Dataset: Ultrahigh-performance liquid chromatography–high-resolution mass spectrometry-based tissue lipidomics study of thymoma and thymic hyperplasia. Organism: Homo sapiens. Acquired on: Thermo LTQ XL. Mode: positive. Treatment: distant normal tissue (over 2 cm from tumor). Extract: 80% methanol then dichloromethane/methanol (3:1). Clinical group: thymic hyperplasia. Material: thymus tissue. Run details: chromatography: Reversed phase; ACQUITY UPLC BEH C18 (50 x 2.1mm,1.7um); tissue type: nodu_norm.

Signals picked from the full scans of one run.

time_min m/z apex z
0.66 274.857 7.6e3 -
0.67 432.250 7.3e4 -
0.67 275.283 7.1e4 -
0.67 273.493 3.0e4 -
0.67 503.309 2.8e4 -
0.67 318.308 2.2e4 -
0.67 437.173 2.2e4 -
0.67 318.292 2.2e4 -
0.67 198.683 1.6e4 -
0.67 274.764 1.0e4 -
0.67 172.064 9.2e3 -
0.67 274.773 8.4e3 -
0.67 125.986 8.0e3 -
0.69 200.237 4.9e4 -
0.69 304.299 4.1e4 -
0.69 518.285 3.3e4 1
0.69 186.221 2.8e4 -
0.69 460.250 2.6e4 -
0.69 343.294 2.5e4 -
0.69 198.689 2.5e4 -
0.69 158.153 2.2e4 -
0.69 794.759 1.8e4 -
0.69 461.260 1.2e4 -
0.69 1142.282 8.8e3 -
0.69 256.253 7.8e3 -
0.69 144.101 5.5e3 -
0.70 288.289 5.6e4 -
0.70 889.440 3.2e4 1
0.70 167.012 2.6e4 -
0.70 616.146 1.9e4 1
0.70 305.302 1.5e4 -
0.70 172.115 1.5e4 -
0.70 439.189 1.4e4 -
0.70 686.458 1.3e4 -
0.70 297.166 1.3e4 -
0.70 117.138 1.1e4 -
0.70 516.271 1.1e4 -
0.70 227.200 9.9e3 -
0.70 301.284 7.8e3 -
0.72 151.035 2.0e4 -
